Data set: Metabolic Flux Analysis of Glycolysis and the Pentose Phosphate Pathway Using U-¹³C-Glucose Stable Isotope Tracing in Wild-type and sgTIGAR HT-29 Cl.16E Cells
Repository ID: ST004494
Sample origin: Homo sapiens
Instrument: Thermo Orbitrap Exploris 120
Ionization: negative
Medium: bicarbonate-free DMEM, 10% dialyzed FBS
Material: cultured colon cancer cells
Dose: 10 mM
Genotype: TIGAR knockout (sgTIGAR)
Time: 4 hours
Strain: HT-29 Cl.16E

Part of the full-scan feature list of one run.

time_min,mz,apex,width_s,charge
4.68,115.042,5.0e5,1,-
4.68,88.040,3.5e5,31,-
4.68,234.999,3.0e5,4,-
4.68,200.068,2.1e5,4,-
4.68,116.026,2.0e5,1,-
4.68,136.052,1.8e5,5,-
4.68,165.040,1.6e6,5,1
4.68,299.097,1.6e6,2,1
4.68,480.123,6.1e5,3,1
4.68,319.091,5.8e5,3,-
4.68,135.030,5.3e5,4,-
4.68,93.046,2.6e5,5,-
4.68,402.165,2.6e5,2,-
4.68,274.991,2.1e5,4,-
4.68,197.022,2.0e5,4,-
4.68,317.002,1.8e5,3,-
4.68,219.034,1.8e5,4,-
4.68,308.098,1.5e6,2,1
4.68,118.051,1.3e6,2,1
4.68,170.057,1.0e6,4,-
4.68,152.996,7.5e5,3,-
4.68,737.226,5.4e5,2,1
4.68,135.060,3.7e5,2,-
4.68,92.034,3.6e5,10,-
4.68,153.028,3.5e5,2,-
4.68,562.126,3.1e5,3,1
4.68,299.102,2.7e5,3,-
4.68,319.127,2.6e5,3,-
4.68,656.108,2.2e5,3,-
4.68,819.229,2.2e5,2,1
4.68,198.013,1.9e5,2,-
4.68,574.105,1.9e5,2,-
4.68,183.061,1.8e5,4,-
4.68,117.030,1.8e5,2,-
4.68,324.083,1.8e5,3,-
4.69,398.120,1.4e6,3,1
4.69,388.149,1.3e6,2,1
4.69,573.219,1.2e6,2,1
4.69,134.056,1.1e6,2,-
4.69,245.090,8.5e5,3,-
4.69,95.025,7.6e5,2,1
4.69,288.092,7.1e5,2,-
4.69,655.223,7.1e5,2,1
4.69,213.049,6.9e5,3,-
4.69,72.009,6.2e5,1,1
4.69,78.959,5.6e5,4,-
4.69,70.030,4.1e5,2,-
4.69,116.046,4.1e5,2,-
4.69,139.043,3.3e5,5,-
4.69,257.043,3.0e5,3,-
4.69,912.325,2.9e5,2,1
4.69,289.095,2.8e5,2,-
4.69,243.077,2.4e5,2,-
4.69,595.202,2.2e5,2,1
4.69,428.109,2.1e5,2,-
4.69,171.006,9.3e5,3,1
4.69,76.031,7.3e5,1,-
4.69,830.322,3.2e5,2,-
4.69,784.150,3.1e5,3,1
4.69,253.009,2.4e5,4,-
4.69,253.144,2.0e5,5,-
4.69,203.082,1.8e5,3,-
4.69,292.072,1.8e5,3,-
4.70,106.042,1.2e6,1,-
4.70,168.043,5.3e5,2,-
4.70,133.014,4.7e5,4,1
4.70,184.059,3.1e5,3,-
4.70,75.009,2.8e5,5,-
4.70,359.159,2.1e5,2,-
4.70,272.086,1.2e6,3,1
4.70,203.087,5.7e5,4,-
4.70,228.064,4.1e5,2,-
4.71,361.138,1.8e6,2,1
4.71,72.009,1.0e6,1,1
4.71,202.079,9.9e5,4,-
4.71,209.155,4.4e5,4,-
4.71,245.076,3.9e5,3,-
4.71,427.087,3.5e5,4,2
4.71,114.056,3.2e5,37,-
4.71,84.045,2.9e5,3,-
4.71,115.004,1.9e5,4,-
4.71,203.023,1.8e5,2,-
4.71,186.038,1.2e6,2,-
4.71,424.579,1.1e6,5,2
4.71,284.097,3.2e5,3,-
4.71,144.028,2.4e5,4,-
4.71,298.031,1.9e5,2,-
4.71,275.096,1.9e5,3,-
4.72,281.087,1.7e6,3,1
4.72,237.080,5.1e5,2,-
4.72,364.148,3.5e5,2,-
4.72,168.989,3.4e5,4,-
4.72,146.966,4.3e5,1,-
4.72,341.109,1.8e5,2,-
4.72,458.192,5.8e5,2,1
4.72,446.152,5.2e5,2,1
4.72,161.994,2.1e5,3,-
4.73,72.009,7.9e5,2,-
4.73,350.045,2.9e5,5,1
4.73,168.989,2.8e5,3,-
4.73,377.086,1.8e5,3,-
4.74,186.038,1.2e6,4,1
4.74,76.031,1.2e6,1,-
4.74,192.023,1.0e6,3,-
4.74,131.046,1.0e6,2,-
4.74,520.188,6.0e5,2,1
4.74,432.048,2.7e5,4,1
4.74,353.149,1.9e5,3,-
4.74,268.041,1.8e5,5,-
4.75,514.051,1.9e5,4,1
4.75,146.966,1.6e6,4,-
4.75,475.167,2.8e5,2,1
4.75,194.906,2.5e5,3,-
4.76,415.146,8.1e5,3,-
4.77,478.141,1.0e6,3,1
4.77,90.019,4.4e5,1,-
4.77,451.122,2.1e5,3,-
4.78,87.009,1.5e6,1,-
4.78,195.051,9.9e5,2,-
4.78,145.062,6.2e5,2,-
4.78,143.991,3.5e5,3,-
4.78,92.034,2.5e5,17,-
4.78,90.019,6.9e5,2,-
4.78,177.040,5.9e5,1,-
4.78,317.129,4.7e5,3,1
4.78,404.105,4.5e5,6,1
4.79,308.099,1.4e6,2,1
4.79,311.109,1.1e6,2,1
4.79,319.136,1.0e6,3,-
4.79,131.046,9.3e5,2,-
4.79,159.030,6.1e5,1,1
4.79,286.124,5.4e5,2,-
4.79,162.068,3.9e5,2,-
4.79,416.144,3.9e5,6,-
4.79,284.099,2.8e5,3,1
4.79,203.023,2.2e5,3,-
4.79,590.968,2.1e5,18,-
4.79,305.023,1.1e6,20,-
4.79,367.105,6.6e5,2,1
4.79,99.009,5.1e5,3,-
4.79,469.029,4.9e5,15,-
4.79,155.066,4.1e5,3,-
4.79,551.032,3.7e5,14,1
4.79,71.014,2.5e5,3,-
4.80,107.045,1.3e6,2,-
4.80,118.051,8.7e5,3,-
4.80,202.079,8.5e5,3,1
4.80,117.019,8.3e5,3,-
4.80,387.026,8.1e5,20,1
4.80,177.041,7.1e5,2,-
4.80,145.062,6.9e5,2,-
4.80,203.087,5.6e5,3,-
4.80,125.024,5.4e5,2,1
4.80,85.029,4.7e5,3,-
4.80,633.035,2.9e5,13,1
4.80,97.030,2.9e5,2,-
4.80,185.076,2.5e5,2,-
4.80,672.971,2.3e5,13,-
4.80,290.088,2.1e5,2,-
4.80,124.007,1.9e5,3,-
4.80,129.019,1.8e5,3,-
4.80,193.035,1.7e5,4,-
4.80,158.939,1.7e5,5,-
4.80,170.057,6.2e5,3,-
4.80,101.024,4.2e5,2,-
4.80,143.991,4.1e5,1,-
4.80,410.987,4.0e5,20,-
4.80,656.997,3.5e5,14,1
4.80,574.994,3.3e5,19,1
4.80,739.000,2.7e5,12,1
4.80,754.974,1.8e5,5,1
4.80,821.003,1.7e5,2,-
4.81,146.966,1.2e6,1,-
4.81,359.119,8.3e5,2,1
4.81,492.990,3.1e5,13,1
4.81,509.022,2.2e5,13,-
4.81,283.029,1.9e5,20,-
4.81,328.984,1.9e5,20,-
4.81,116.929,8.8e5,3,-
4.81,278.981,4.4e5,4,-
4.81,427.019,2.2e5,19,-
4.82,112.052,5.7e5,21,-
4.82,194.906,1.8e5,1,-
4.82,345.016,3.2e5,19,1
4.82,116.973,3.0e5,5,-
4.83,116.929,9.8e5,14,-
4.84,143.991,6.6e5,2,-
4.86,116.072,2.6e5,5,-
4.91,143.991,7.8e5,4,-
4.91,417.571,2.1e5,4,2
4.91,201.026,1.2e6,13,-
4.93,201.026,1.3e6,2,-
4.94,116.973,3.4e5,7,-
4.95,143.991,7.9e5,3,1
4.96,116.973,3.2e5,8,-
4.97,143.991,7.6e5,2,-
4.97,119.947,1.9e5,18,-
5.00,456.087,2.6e5,3,-
5.00,168.025,1.5e6,3,1
5.00,286.060,6.9e5,3,1
5.00,374.083,6.7e5,2,1
5.00,314.062,5.5e5,3,-
5.00,166.018,3.1e5,3,1
5.00,478.068,1.9e5,3,-
5.00,291.077,1.9e5,3,-
5.00,377.058,2.4e5,2,-
5.00,560.071,1.8e5,3,-
5.01,201.026,1.3e6,5,-
5.04,92.034,2.3e5,4,-
5.05,143.991,7.4e5,7,-
5.06,194.906,8.7e5,16,-
5.06,223.020,4.3e5,4,-
5.06,103.004,2.3e5,4,-
5.07,265.033,2.4e5,4,-
5.08,78.959,2.1e5,7,-
5.09,116.929,8.8e5,2,-
5.09,154.062,7.5e5,18,-
5.09,542.061,3.5e5,4,1
5.10,216.053,7.2e5,1,-
5.10,460.058,4.0e5,4,1
5.10,217.058,2.5e5,2,-
5.10,114.056,6.9e5,3,-
5.10,185.057,5.6e5,2,1
5.10,187.063,2.9e5,2,-
5.10,215.046,2.9e5,1,-
5.11,195.051,4.1e5,4,1
5.11,158.046,2.8e5,2,-
5.11,167.046,2.0e5,2,-
5.11,318.034,1.7e5,4,-
5.11,78.959,9.8e5,3,-
5.11,313.135,4.1e5,2,-
5.11,473.068,3.4e5,2,-
5.11,697.096,3.3e5,3,1
5.11,852.130,2.6e5,2,1
5.11,528.191,2.2e5,2,-
5.11,941.136,2.1e5,2,1
5.11,549.064,2.0e5,3,-
5.11,631.067,1.9e5,3,1
5.11,78.958,1.8e5,2,-
5.11,165.040,1.7e5,5,-
5.11,773.102,1.7e5,3,-
5.12,688.124,1.8e6,2,1
5.12,152.996,1.7e6,2,1
5.12,533.089,9.4e5,3,1
5.12,925.162,8.5e5,2,1
5.12,313.974,7.5e5,2,1
5.12,770.127,6.7e5,2,1
5.12,615.092,6.5e5,3,1
5.12,666.143,5.3e5,2,1
5.12,467.060,4.4e5,2,1
5.12,903.182,4.3e5,2,1
5.12,429.104,3.7e5,2,-
5.12,236.031,3.0e5,3,-
5.12,382.121,2.9e5,2,-
5.12,881.198,2.6e5,2,1
5.12,536.064,2.5e5,3,-
5.12,189.079,2.3e5,2,-
5.12,555.071,2.0e5,3,-
5.12,167.997,1.9e5,2,-
5.12,201.071,8.6e5,3,1
5.12,217.059,5.3e5,2,-
5.12,215.046,3.6e5,1,-
5.12,272.007,3.0e5,4,-
5.12,704.098,2.7e5,2,-
5.12,556.165,2.6e5,3,1
5.12,203.082,2.2e5,2,-
5.13,202.079,8.2e5,3,-
5.13,203.087,5.5e5,3,-
5.13,435.173,3.4e5,2,1
5.13,688.207,2.3e5,2,1
5.13,92.034,2.2e5,8,-
5.13,443.141,2.0e5,3,-
5.13,568.205,1.4e6,3,1
5.13,378.055,5.0e5,4,1
5.13,580.165,1.9e5,2,1
5.13,779.099,1.7e5,3,-
5.14,607.184,8.5e5,2,1
5.14,400.037,2.8e5,4,-
5.14,624.064,1.9e5,2,-
5.14,416.145,8.6e5,2,-
5.14,143.991,5.2e5,1,-
5.17,143.991,6.9e5,8,-
5.18,551.032,1.8e5,6,-
5.18,574.994,2.1e5,5,-
5.19,116.972,3.1e5,6,-
5.19,410.987,2.8e5,6,1
5.19,656.997,1.7e5,5,-
5.19,305.023,5.9e5,10,-
5.19,387.026,4.3e5,10,-
5.19,223.020,3.9e5,11,-
5.19,469.029,2.8e5,6,-
5.20,116.929,9.1e5,10,-
5.20,345.015,1.9e5,9,-
5.21,201.026,1.5e6,12,-
5.21,119.947,1.8e5,11,-
5.22,102.056,1.8e5,3,-
5.22,195.906,1.7e5,10,-
5.23,346.056,8.6e5,3,1
5.23,351.073,5.2e5,3,1
5.25,328.059,6.6e5,3,1
5.25,432.043,2.4e5,3,1
5.25,310.090,2.1e5,2,-
5.25,110.985,2.0e5,3,-
5.25,514.047,1.9e5,3,1
5.25,194.906,1.1e6,9,-
5.25,78.959,7.8e5,4,-
5.25,350.040,3.3e5,3,1
5.26,382.122,3.9e5,2,1
5.26,267.072,2.4e5,3,-
5.26,161.046,4.6e5,3,1
5.27,664.118,6.4e5,2,1
5.27,669.134,3.3e5,2,1
5.28,116.973,2.6e5,4,-
5.28,447.034,2.4e5,11,-
5.31,321.130,3.3e5,4,-
5.31,640.194,2.1e5,2,1
5.32,644.039,5.1e5,2,1
5.32,806.079,2.1e5,2,1
5.32,689.101,5.9e5,2,1
5.32,567.053,4.6e5,2,1
5.32,749.122,3.4e5,2,1
5.32,724.076,2.5e5,2,1
5.32,649.056,2.5e5,2,1
5.33,684.084,9.4e5,2,1
5.33,562.036,9.4e5,2,1
5.33,102.056,6.7e5,1,-
5.33,744.105,5.6e5,2,1
5.33,201.071,5.4e5,2,-
5.33,521.983,4.3e5,24,-
5.33,78.959,3.7e5,2,-
5.33,73.567,3.1e5,2,-
5.33,694.117,1.9e5,2,1
5.33,572.069,1.8e5,2,-
5.33,747.079,1.7e5,2,1
5.33,149.056,9.4e5,1,-
5.33,134.895,6.4e5,13,-
5.33,130.042,6.3e5,1,-
5.33,151.062,5.3e5,2,-
5.33,544.067,4.0e5,3,-
5.33,549.084,3.1e5,2,-
5.33,548.080,2.1e5,2,-
5.33,74.125,1.8e5,2,-
5.33,672.135,1.3e6,3,1
5.33,231.023,8.0e5,1,-
5.33,233.030,3.6e5,2,-
5.33,666.115,2.1e5,2,-
5.33,136.892,2.0e5,13,-
5.34,111.009,1.5e6,1,-
5.34,133.014,1.2e6,2,-
5.34,104.063,7.6e5,1,-
5.34,170.034,6.5e5,1,-
5.34,185.977,5.4e5,1,1
5.34,135.021,4.5e5,7,-
5.34,250.031,2.8e5,2,-
5.34,183.971,1.8e6,1,1
5.34,168.028,1.7e6,1,1
5.34,195.033,1.2e6,1,-
5.34,421.158,4.9e5,2,-
5.34,114.019,4.2e5,2,-
5.34,840.167,2.2e5,2,-
5.35,831.137,9.0e5,2,1
5.35,245.971,8.7e5,3,-
5.35,853.119,7.3e5,2,1
5.35,314.119,6.8e5,2,-
5.35,836.154,6.3e5,2,1
5.35,308.099,6.1e5,2,-
5.35,858.135,4.7e5,2,1
5.35,809.155,4.7e5,2,1
5.35,247.978,3.9e5,2,-
5.35,87.009,3.7e5,5,-
5.35,316.126,3.4e5,2,-
5.35,841.171,3.0e5,2,1
5.35,382.121,2.9e5,2,-
5.35,857.131,1.7e5,2,-
5.35,361.051,9.3e5,2,1
5.35,115.004,9.1e5,2,-
5.35,341.076,8.0e5,2,-
5.35,192.023,6.1e5,5,-
5.35,195.051,5.0e5,4,-
5.35,156.997,3.3e5,2,-
5.35,227.961,3.1e5,2,-
5.35,85.029,3.0e5,4,-
5.35,814.172,3.0e5,2,1
5.35,171.038,3.0e5,3,-
5.35,167.967,3.0e5,2,-
5.35,116.025,2.6e5,2,-
5.35,333.062,2.1e5,2,-
5.35,534.100,1.9e5,1,-
5.36,318.091,1.8e6,2,-
5.36,337.063,1.5e6,2,1
5.36,320.098,1.4e6,2,-
5.36,359.045,1.0e6,2,1
5.36,170.034,8.4e5,2,-
5.36,321.101,8.4e5,2,-
5.36,231.099,7.7e5,2,-
5.36,340.073,6.9e5,2,-
5.36,322.104,6.5e5,2,-
5.36,165.960,6.0e5,3,-
5.36,530.087,4.4e5,1,1
5.36,186.981,4.1e5,3,-
